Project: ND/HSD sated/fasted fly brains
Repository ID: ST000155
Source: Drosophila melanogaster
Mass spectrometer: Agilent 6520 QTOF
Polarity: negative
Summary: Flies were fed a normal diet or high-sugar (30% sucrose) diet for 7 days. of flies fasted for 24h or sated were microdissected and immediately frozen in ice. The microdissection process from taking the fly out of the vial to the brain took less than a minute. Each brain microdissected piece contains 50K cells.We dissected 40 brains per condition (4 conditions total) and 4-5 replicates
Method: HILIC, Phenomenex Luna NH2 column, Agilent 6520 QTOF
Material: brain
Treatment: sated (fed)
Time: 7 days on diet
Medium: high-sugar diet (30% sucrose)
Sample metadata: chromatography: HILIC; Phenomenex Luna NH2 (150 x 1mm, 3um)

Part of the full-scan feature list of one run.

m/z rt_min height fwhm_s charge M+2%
364.889 30.49 9.6e2 123 - -
580.813 30.49 8.6e2 58 - -
214.913 30.51 1.2e3 106 - -
413.878 30.51 8.1e2 9 - -
413.823 30.51 7.9e2 9 - -
458.827 30.53 1.2e3 8 - -
439.876 30.53 1.1e3 53 - -
247.047 30.53 7.7e2 15 - -
192.903 30.54 1.9e3 43 - -
152.930 30.56 9.1e2 6 - -
115.077 30.59 9.4e2 26 - -
519.848 30.61 1.2e3 50 - -
312.903 30.66 1.7e3 9 - -
120.038 30.66 1.1e3 24 - -
199.172 30.68 8.3e2 31 - -
330.921 30.68 7.6e2 10 - -
253.023 30.68 7.4e2 10 - -
339.898 30.68 7.0e2 74 - -
233.924 30.69 2.3e3 283 - -
234.922 30.71 1.7e3 60 - -
152.931 30.71 9.2e2 9 - -
594.777 30.71 8.6e2 67 - -
1030.018 30.73 9.2e2 8 - -
235.181 30.73 9.1e2 47 - -
413.824 30.74 1.0e3 6 - -
150.937 30.76 1.3e3 82 - -
358.880 30.76 1.1e3 30 - -
399.863 30.78 1.1e3 51 - -
247.052 30.78 8.5e2 21 - -
311.904 30.78 8.4e2 10 - -
379.906 30.78 7.5e2 17 - -
288.909 30.79 2.0e3 85 - -
356.996 30.79 1.1e3 45 - -
253.020 30.79 1.1e3 39 - -
270.881 30.83 1.7e3 33 - -
283.266 30.83 1.2e3 21 - -
165.021 30.83 1.1e3 30 - -
477.842 30.86 7.7e2 15 - -
724.485 30.91 1.0e3 15 - -
115.079 30.93 9.4e2 6 - -
120.040 30.93 8.3e2 10 - -
330.917 30.94 7.8e2 8 - -
121.029 30.99 1.5e3 63 - -
458.829 30.99 1.1e3 30 - -
413.823 30.99 7.9e2 10 - -
416.873 30.99 7.7e2 22 - -
174.059 30.99 7.1e2 13 - -
283.263 31.01 1.2e3 5 - -
458.834 31.03 9.3e2 9 - -
287.914 31.06 7.3e2 9 - -
318.885 31.08 1.1e3 11 - -
199.169 31.08 7.3e2 30 - -
311.906 31.09 8.4e2 30 - -
233.045 31.11 1.0e3 18 - -
176.931 31.11 8.5e2 51 - -
356.994 31.13 1.1e3 153 - -
710.471 31.14 1.2e3 51 - -
294.886 31.14 1.2e3 9 - -
177.040 31.14 1.0e3 17 - -
416.868 31.14 7.0e2 8 - -
536.806 31.16 1.4e3 81 1 -
186.977 31.16 9.4e2 7 - -
165.021 31.16 7.7e2 4 - -
171.139 31.18 1.3e3 112 - -
358.879 31.19 1.2e3 64 - -
724.480 31.19 8.4e2 10 - -
711.475 31.21 9.2e2 13 - -
442.868 31.21 7.2e2 20 - -
552.818 31.24 9.9e2 42 - -
477.839 31.24 9.5e2 57 - -
138.938 31.24 9.1e2 55 - -
233.046 31.31 9.6e2 12 - -
196.904 31.31 7.2e2 23 - -
193.053 31.33 1.0e3 39 - -
257.924 31.34 1.2e3 75 - -
1015.988 31.36 1.4e3 8 - -
1030.012 31.36 1.3e3 54 - -
958.972 31.36 8.8e2 39 - -
330.915 31.38 9.3e2 57 - -
435.085 31.41 1.5e3 19 - -
710.974 31.41 9.3e2 23 - -
270.880 31.43 1.6e3 73 - -
314.897 31.43 7.8e2 7 - -
413.876 31.44 9.4e2 9 - -
416.868 31.44 7.4e2 14 - -
165.019 31.46 9.0e2 29 - -
177.038 31.48 1.1e3 37 - -
1031.980 31.53 8.4e2 24 - -
314.903 31.54 1.1e3 9 - -
196.907 31.54 7.2e2 14 - -
458.830 31.58 1.1e3 28 - -
253.020 31.58 9.1e2 26 - -
209.071 31.59 7.8e2 13 - -
212.916 31.61 7.8e2 16 - -
283.264 31.63 1.6e3 35 - -
235.181 31.64 1.1e3 81 - -
455.838 31.64 9.6e2 9 - -
435.081 31.64 7.6e2 12 - -
430.835 31.66 9.5e2 41 - -
94.981 31.66 8.5e2 10 - -
311.905 31.66 7.6e2 19 - -
137.936 31.68 8.7e2 20 - -
233.047 31.71 1.1e3 30 - -
580.815 31.71 7.6e2 47 - -
141.015 31.71 7.1e2 17 - -
500.836 31.73 1.2e3 23 - -
233.043 31.73 1.1e3 17 - -
254.905 31.74 9.3e2 16 - -
152.931 31.74 7.8e2 17 - -
209.934 31.74 7.2e2 55 - -
594.771 31.76 8.5e2 22 1 -
165.019 31.78 8.3e2 12 - -
199.170 31.79 1.0e3 19 - -
212.912 31.79 7.7e2 9 - -
209.067 31.79 7.6e2 56 - -
253.021 31.84 8.2e2 29 - -
227.201 31.84 7.4e2 38 - -
318.888 31.88 1.3e3 83 - -
314.902 31.88 8.3e2 14 - -
413.868 31.88 8.3e2 16 - -
552.822 31.88 7.4e2 21 - -
209.071 31.88 7.2e2 16 - -
259.920 31.89 1.3e3 59 - -
176.930 31.91 9.7e2 50 - -
114.926 31.91 9.0e2 54 - -
174.059 31.91 7.6e2 33 - -
439.879 31.93 9.4e2 17 - -
457.828 31.94 1.3e3 13 - -
193.053 31.96 1.2e3 43 - -
416.870 31.96 7.5e2 36 - -
638.783 31.96 7.3e2 34 - -
294.889 32.01 1.1e3 87 - -
150.936 32.03 1.2e3 69 - -
723.983 32.04 1.2e3 64 - -
500.837 32.04 9.6e2 22 - -
120.039 32.06 1.2e3 27 - -
261.059 32.06 8.1e2 28 - -
1031.976 32.06 7.2e2 22 - -
171.136 32.09 1.2e3 13 - -
533.814 32.11 7.1e2 12 - -
435.085 32.13 1.2e3 34 - -
227.203 32.13 7.9e2 17 - -
233.047 32.14 1.1e3 6 - -
285.047 32.18 1.4e3 54 - -
247.048 32.18 1.0e3 58 - -
430.831 32.18 8.1e2 41 - -
176.930 32.19 8.9e2 13 - -
196.906 32.19 8.1e2 8 - -
439.878 32.19 7.9e2 10 - -
517.849 32.24 8.5e2 24 - -
253.017 32.24 7.9e2 5 - -
209.068 32.26 8.6e2 29 - -
710.473 32.26 8.4e2 52 1 -
288.909 32.28 2.1e3 263 - -
194.937 32.28 2.0e3 11 - -
500.838 32.31 1.2e3 65 - -
311.905 32.31 1.0e3 37 - -
579.816 32.31 7.9e2 105 - -
270.883 32.33 1.8e3 22 - -
415.872 32.34 1.0e3 19 - -
115.076 32.39 1.2e3 64 - -
177.037 32.39 9.4e2 10 - -
138.940 32.39 7.7e2 11 - -
194.939 32.41 2.1e3 163 - -
710.970 32.41 7.5e2 36 - -
288.911 32.43 1.5e3 13 - -
354.855 32.43 7.8e2 45 - -
176.932 32.44 8.7e2 8 - -
413.874 32.46 8.5e2 18 - -
458.830 32.48 8.6e2 81 - -
314.899 32.48 8.1e2 21 - -
724.484 32.49 7.4e2 44 - -
214.914 32.53 1.1e3 29 - -
235.180 32.53 1.0e3 44 - -
186.973 32.53 9.2e2 66 - -
314.904 32.53 7.5e2 8 - -
293.890 32.56 1.2e3 43 - -
723.479 32.56 1.1e3 125 - -
253.021 32.56 9.7e2 41 - -
259.919 32.56 9.5e2 69 - -
205.160 32.56 7.3e2 45 - -
186.976 32.58 1.2e3 8 - -
141.015 32.58 7.4e2 23 - -
176.928 32.61 9.2e2 14 - -
259.922 32.61 8.1e2 17 - -
358.878 32.63 1.1e3 26 - -
380.906 32.63 7.7e2 11 - -
330.916 32.63 7.3e2 38 - -
214.910 32.64 1.2e3 18 - -
552.817 32.64 9.6e2 51 - -
247.053 32.66 9.9e2 12 - -
212.912 32.69 9.3e2 26 - -
141.017 32.69 7.7e2 21 - -
270.881 32.71 1.7e3 32 - -
257.925 32.71 1.4e3 65 - -
416.876 32.73 7.1e2 14 - -
1000.926 32.76 2.7e3 15 - -
186.973 32.76 9.8e2 5 - -
958.972 32.76 9.5e2 25 - -
261.058 32.76 9.2e2 15 - -
171.139 32.79 1.5e3 70 - -
176.981 32.79 7.1e2 12 - -
457.832 32.81 1.2e3 97 - -
710.971 32.83 7.4e2 34 - -
285.048 32.84 1.1e3 23 - -
430.834 32.84 7.2e2 52 - -
435.084 32.86 1.3e3 15 - -
227.201 32.88 9.6e2 34 - -
519.848 32.88 8.5e2 47 - -
415.874 32.88 7.9e2 71 - -
129.091 32.88 7.8e2 27 - -
723.980 32.89 1.0e3 26 - -
691.976 32.91 1.7e3 10 - -
958.965 32.91 1.0e3 14 - -
969.001 32.91 7.7e2 21 - -
517.851 32.98 9.0e2 50 - -
439.874 32.98 7.0e2 53 - -
194.936 33.03 1.7e3 13 - -
311.907 33.04 7.9e2 31 - -
247.052 33.06 1.0e3 7 - -
156.946 33.08 2.0e3 148 - -
283.264 33.08 1.6e3 252 - -
233.044 33.08 1.3e3 56 - -
209.069 33.09 7.8e2 10 - -
356.991 33.13 8.3e2 8 - -
257.922 33.14 1.3e3 15 - -
311.902 33.16 7.3e2 12 - -
210.923 33.21 2.7e3 9 - -
285.047 33.21 1.3e3 10 - -
212.914 33.23 7.9e2 17 - -
354.853 33.23 7.8e2 43 - -
552.819 33.23 7.1e2 26 - -
294.890 33.26 9.0e2 25 - -
710.473 33.26 7.7e2 56 - -
150.939 33.28 1.0e3 8 - -
253.020 33.28 9.2e2 27 - -
435.084 33.29 9.1e2 27 - -
288.911 33.31 1.6e3 7 - -
312.909 33.31 1.1e3 9 - -
209.069 33.31 8.5e2 9 - -
94.982 33.31 7.6e2 15 - -
956.975 33.33 2.7e3 19 - -
177.041 33.33 1.2e3 115 - -
314.901 33.33 7.7e2 20 - -
968.997 33.34 7.1e2 47 - -
176.929 33.36 9.4e2 18 - -
458.834 33.36 8.0e2 5 - -
364.887 33.36 7.7e2 24 - -
141.016 33.38 8.0e2 28 - -
455.835 33.38 8.0e2 68 - -
227.204 33.39 9.4e2 13 - -
414.873 33.41 2.1e3 62 - -
293.891 33.46 1.1e3 43 - -
233.045 33.48 1.2e3 53 - -
294.888 33.49 9.1e2 41 - -
254.904 33.49 8.8e2 84 - -
310.904 33.53 1.8e3 16 - -
152.933 33.53 8.4e2 27 - -
247.052 33.54 1.3e3 17 - -
358.880 33.54 1.1e3 63 - -
235.180 33.54 1.1e3 26 - -
259.923 33.56 8.2e2 38 - -
311.907 33.56 8.2e2 40 - -
287.908 33.58 8.9e2 10 - -
807.993 33.61 7.7e2 32 - -
285.098 33.63 1.7e3 112 - -
535.808 33.66 1.2e3 60 - -
176.930 33.66 1.1e3 22 - -
257.926 33.68 1.0e3 15 - -
723.983 33.68 9.7e2 88 2 -
209.068 33.68 8.0e2 25 - -
138.939 33.69 8.9e2 63 - -
227.201 33.69 7.9e2 49 - -
440.872 33.74 1.0e3 57 - -
287.914 33.74 9.3e2 16 - -
208.070 33.76 2.1e3 67 - -
517.851 33.76 7.3e2 48 - -
354.854 33.76 7.2e2 57 - -
500.838 33.81 9.3e2 92 - -
261.062 33.81 9.1e2 7 - -
1031.981 33.81 7.2e2 20 - -
458.830 33.83 7.3e2 49 - -
536.805 33.84 8.7e2 63 - -
364.889 33.84 7.7e2 29 - -
199.171 33.84 7.6e2 11 - -
205.162 33.86 7.9e2 10 - -
259.918 33.88 7.4e2 14 - -
253.020 33.89 8.3e2 23 - -
193.054 33.91 1.3e3 146 - -
120.038 33.94 1.2e3 17 - -
205.159 33.94 7.3e2 10 - -
356.997 33.96 9.6e2 29 - -
293.893 33.96 8.8e2 20 - -
435.082 33.98 1.4e3 14 - -
417.071 33.98 8.2e2 25 - -
214.913 33.99 1.2e3 87 - -
141.017 34.03 7.2e2 22 - -
176.928 34.04 7.4e2 18 - -
314.902 34.04 7.3e2 23 - -
380.904 34.08 8.3e2 33 - -
186.973 34.09 1.1e3 89 - -
370.870 34.09 1.0e3 12 - -
152.932 34.09 7.9e2 21 - -
143.106 34.11 1.4e3 11 - -
257.926 34.11 1.0e3 18 - -
536.811 34.11 7.2e2 7 - -
247.049 34.13 1.2e3 39 - -
370.867 34.16 9.7e2 91 - -
287.911 34.16 9.4e2 63 - -
235.183 34.18 7.9e2 7 - -
358.878 34.21 9.4e2 64 - -
293.889 34.23 1.2e3 18 - -
114.926 34.24 9.7e2 10 - -
214.910 34.24 8.5e2 14 - -
253.020 34.26 8.4e2 19 - -
434.974 34.28 7.9e2 13 - -
259.917 34.36 7.3e2 10 - -
177.042 34.38 1.1e3 31 - -
457.831 34.38 9.1e2 71 - -
1031.978 34.39 8.3e2 26 - -
294.891 34.39 7.5e2 30 - -
199.170 34.41 9.3e2 65 - -
414.872 34.43 1.7e3 44 - -
330.918 34.44 7.0e2 22 - -
710.971 34.46 7.2e2 69 2 -
314.897 34.49 7.2e2 11 - -
259.921 34.51 1.0e3 54 - -
1034.989 34.53 7.7e2 23 - -
270.882 34.54 1.6e3 35 - -
261.057 34.56 1.0e3 7 - -
253.017 34.56 9.1e2 8 - -
969.002 34.56 8.3e2 33 - -
176.981 34.58 7.8e2 11 - -
121.030 34.59 1.1e3 48 - -
312.906 34.61 1.4e3 20 - -
435.083 34.61 9.2e2 26 - -
552.818 34.61 8.1e2 53 - -
254.905 34.63 8.9e2 20 - -
314.903 34.63 8.6e2 10 - -
176.928 34.66 8.3e2 21 - -
380.902 34.68 7.9e2 46 - -
193.056 34.69 9.4e2 7 - -
257.922 34.71 1.1e3 10 - -
120.038 34.73 1.1e3 42 - -
1042.048 34.73 9.6e2 9 - -
261.060 34.73 9.0e2 18 - -
318.887 34.76 1.0e3 54 - -
209.933 34.76 8.0e2 20 - -
476.838 34.78 1.5e3 89 1 -
723.480 34.78 9.1e2 38 - -
440.876 34.78 8.8e2 9 - -
294.888 34.78 7.9e2 26 - -
176.931 34.79 8.4e2 10 - -
150.935 34.81 1.2e3 115 - -
257.924 34.81 1.1e3 76 - -
198.953 34.83 8.1e2 4 - -
254.908 34.83 7.5e2 16 - -
235.181 34.84 1.0e3 52 - -
356.994 34.86 9.5e2 89 - -
1031.977 34.86 8.5e2 20 - -
234.922 34.88 1.6e3 80 - -
247.047 34.88 1.2e3 10 - -
440.872 34.88 9.7e2 63 - -
209.068 34.89 9.4e2 38 - -
176.983 34.89 7.9e2 12 - -
435.082 34.96 1.0e3 22 - -
285.046 34.99 1.5e3 111 - -
274.880 34.99 1.3e3 73 - -
330.913 34.99 9.7e2 21 - -
192.904 35.01 1.5e3 16 - -
186.973 35.01 1.2e3 35 - -
233.045 35.03 1.3e3 70 - -
358.883 35.03 1.1e3 15 - -
458.826 35.03 7.4e2 26 - -
138.940 35.04 1.1e3 57 - -
254.904 35.04 8.8e2 34 - -
253.020 35.08 9.9e2 34 - -
174.956 35.09 2.1e3 6 - -
235.183 35.09 9.4e2 11 - -
177.041 35.11 1.4e3 31 - -
261.059 35.11 9.0e2 18 - -
274.880 35.13 9.9e2 18 - -
205.160 35.13 7.7e2 29 - -
152.931 35.18 9.3e2 106 - -
176.928 35.18 8.8e2 35 - -
260.917 35.18 7.2e2 18 - -
414.872 35.21 1.5e3 74 - -
214.912 35.21 1.1e3 66 - -
195.034 35.21 7.7e2 21 - -
177.039 35.23 9.1e2 8 - -
293.890 35.24 9.2e2 66 - -
233.045 35.28 1.3e3 14 - -
254.907 35.28 7.5e2 7 - -
177.043 35.33 9.4e2 9 - -
358.879 35.34 9.2e2 57 - -
150.934 35.36 1.2e3 10 - -
535.803 35.36 8.6e2 25 - -
208.069 35.41 2.0e3 87 - -
412.824 35.41 1.3e3 66 - -
121.030 35.43 1.0e3 61 - -
